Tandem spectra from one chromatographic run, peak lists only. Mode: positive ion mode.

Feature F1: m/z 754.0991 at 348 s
Product m/z & Height \\
125.0014 & 36 \\
184.0736 & 1000 \\
185.0738 & 87 \\
570.4509 & 22 \\
725.5521 & 67 \\
726.6089 & 50 \\
736.5735 & 25 \\

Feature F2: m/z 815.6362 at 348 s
Product m/z & Height \\
184.0740 & 126 \\
756.5472 & 96 \\
757.5574 & 1000 \\

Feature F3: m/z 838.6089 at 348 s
Product m/z & Height \\
184.0741 & 140 \\
780.5516 & 1000 \\
838.6034 & 145 \\

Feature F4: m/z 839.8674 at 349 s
Product m/z & Height \\
184.0727 & 122 \\
579.5322 & 63 \\
780.5502 & 81 \\
781.5552 & 1000 \\

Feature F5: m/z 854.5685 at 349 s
Product m/z & Height \\
184.0744 & 105 \\
476.3152 & 8 \\
502.3289 & 10 \\
573.4897 & 15 \\
577.5167 & 199 \\
600.2915 & 11 \\
671.5096 & 7 \\
735.4180 & 7 \\
794.5018 & 17 \\
795.4614 & 10 \\
795.4915 & 7 \\
836.6039 & 9 \\
837.5500 & 30 \\
854.5585 & 1000 \\

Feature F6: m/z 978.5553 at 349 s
Product m/z & Height \\
116.9709 & 88 \\
184.0768 & 93 \\
195.0363 & 1000 \\
588.3087 & 97 \\
725.5458 & 158 \\
726.5770 & 68 \\
778.5358 & 93 \\
780.5259 & 42 \\
780.5733 & 117 \\
782.5282 & 126 \\
783.5621 & 141 \\
784.5515 & 124 \\
784.5799 & 508 \\
978.5527 & 809 \\

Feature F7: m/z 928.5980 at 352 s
Product m/z & Height \\
651.5312 & 1000 \\
911.5610 & 151 \\

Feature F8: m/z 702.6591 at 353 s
Product m/z & Height \\
124.9991 & 30 \\
184.0740 & 1000 \\
185.0742 & 50 \\
685.5587 & 21 \\

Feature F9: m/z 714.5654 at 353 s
Product m/z & Height \\
184.0733 & 449 \\
502.4902 & 29 \\
520.5156 & 32 \\
542.4885 & 275 \\
666.4822 & 419 \\
703.5724 & 1000 \\
704.5721 & 41 \\
714.5581 & 144 \\

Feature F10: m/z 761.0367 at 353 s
Product m/z & Height \\
184.0739 & 252 \\
703.5718 & 1000 \\
761.0365 & 119 \\

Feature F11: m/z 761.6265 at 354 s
Product m/z & Height \\
184.0740 & 303 \\
703.5721 & 1000 \\
761.6219 & 141 \\

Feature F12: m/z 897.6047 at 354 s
Product m/z & Height \\
184.0735 & 194 \\
703.5705 & 1000 \\
897.5993 & 170 \\

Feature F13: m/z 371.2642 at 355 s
Product m/z & Height \\
93.0702 & 104 \\
104.1067 & 30 \\
104.1153 & 30 \\
116.9663 & 74 \\
118.9217 & 94 \\
129.0551 & 67 \\
136.9303 & 75 \\
162.9471 & 400 \\
195.0404 & 75 \\
264.2725 & 191 \\
311.0013 & 35 \\
354.3795 & 249 \\
362.2606 & 696 \\
371.2647 & 1000 \\

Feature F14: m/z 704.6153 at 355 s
Product m/z & Height \\
86.0980 & 37 \\
125.0004 & 85 \\
184.0737 & 1000 \\
184.8505 & 25 \\
184.9632 & 57 \\
185.0760 & 424 \\
686.5662 & 150 \\
702.3221 & 92 \\

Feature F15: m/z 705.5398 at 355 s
Product m/z & Height \\
125.0002 & 34 \\
184.0738 & 1000 \\
185.0769 & 408 \\
186.0779 & 179 \\
687.5680 & 48 \\
703.3276 & 25 \\

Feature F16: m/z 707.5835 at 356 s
Product m/z & Height \\
124.9993 & 9 \\
184.0731 & 242 \\
185.0758 & 105 \\
186.0774 & 113 \\
187.0812 & 28 \\
188.0826 & 7 \\
689.5961 & 5 \\
707.5777 & 1000 \\

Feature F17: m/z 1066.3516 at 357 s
Product m/z & Height \\
184.0755 & 280 \\
543.4988 & 38 \\
666.4670 & 77 \\
666.4961 & 47 \\
667.4760 & 36 \\
703.5743 & 1000 \\
704.5762 & 449 \\
725.5557 & 684 \\
726.5655 & 346 \\
780.5514 & 84 \\
1066.3591 & 269 \\

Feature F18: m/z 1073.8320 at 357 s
Product m/z & Height \\
184.0802 & 9 \\
502.4895 & 9 \\
520.5145 & 14 \\
703.5709 & 36 \\
722.5509 & 112 \\
741.5239 & 11 \\
780.5802 & 9 \\
814.0775 & 9 \\
865.4804 & 11 \\
865.5164 & 24 \\
1013.5468 & 9 \\
1070.3645 & 7 \\
1070.3983 & 18 \\
1073.8308 & 1000 \\

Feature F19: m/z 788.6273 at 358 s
Product m/z & Height \\
184.0730 & 240 \\
361.2704 & 10 \\
603.5305 & 52 \\
647.5041 & 150 \\
728.5015 & 7 \\
728.5283 & 7 \\
728.5745 & 7 \\
729.5005 & 6 \\
730.5388 & 90 \\
730.6022 & 10 \\
770.6145 & 16 \\
782.5897 & 5 \\
788.6220 & 1000 \\

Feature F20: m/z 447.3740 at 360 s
Product m/z & Height \\
59.0632 & 107 \\
116.9683 & 78 \\
139.0784 & 85 \\
165.0932 & 182 \\
166.0937 & 59 \\
195.0369 & 738 \\
253.0933 & 379 \\
371.0532 & 144 \\
371.0708 & 51 \\
377.3218 & 45 \\
389.0655 & 120 \\
419.3730 & 101 \\
429.3715 & 260 \\
447.3797 & 1000 \\

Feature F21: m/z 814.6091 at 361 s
Product m/z & Height \\
184.0741 & 146 \\
629.5413 & 41 \\
756.5512 & 1000 \\
814.6049 & 159 \\

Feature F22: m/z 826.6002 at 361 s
Product m/z & Height \\
184.0740 & 222 \\
768.5514 & 1000 \\
826.5939 & 814 \\

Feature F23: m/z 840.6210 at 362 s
Product m/z & Height \\
184.0744 & 123 \\
782.5669 & 1000 \\
840.6198 & 169 \\

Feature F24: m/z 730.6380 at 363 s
Product m/z & Height \\
86.0980 & 30 \\
125.0005 & 57 \\
184.0739 & 1000 \\
185.0763 & 352 \\
712.5806 & 104 \\
728.2515 & 72 \\

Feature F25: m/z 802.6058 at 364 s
Product m/z & Height \\
184.0731 & 182 \\
219.1741 & 142 \\
220.1782 & 66 \\
619.4651 & 313 \\
743.4578 & 332 \\
744.5504 & 1000 \\
785.5179 & 33 \\

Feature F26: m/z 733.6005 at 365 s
Product m/z & Height \\
125.0001 & 40 \\
184.0737 & 1000 \\
185.0762 & 259 \\
731.2058 & 65 \\

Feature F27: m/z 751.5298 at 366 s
Product m/z & Height \\
146.9824 & 30 \\
528.5126 & 34 \\
546.5270 & 24 \\
568.5060 & 679 \\
692.4990 & 1000 \\
749.1696 & 33 \\

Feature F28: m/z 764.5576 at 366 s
Product m/z & Height \\
184.0732 & 191 \\
337.2757 & 42 \\
568.5034 & 47 \\
579.5383 & 30 \\
623.5012 & 415 \\
692.4972 & 43 \\
706.5377 & 268 \\
751.5647 & 14 \\
764.5482 & 1000 \\

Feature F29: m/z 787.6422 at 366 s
Product m/z & Height \\
184.0739 & 297 \\
668.4985 & 27 \\
727.5712 & 136 \\
729.5894 & 1000 \\

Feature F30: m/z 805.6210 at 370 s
Product m/z & Height \\
124.9984 & 7 \\
184.0735 & 346 \\
621.4779 & 8 \\
622.4888 & 28 \\
746.4799 & 37 \\
782.5660 & 22 \\
787.5884 & 10 \\
805.6171 & 1000 \\

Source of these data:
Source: Homo sapiens
Material: fasted plasma
Clinical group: bipolar disorder (type I)
Method: positive mode QTOF
Project: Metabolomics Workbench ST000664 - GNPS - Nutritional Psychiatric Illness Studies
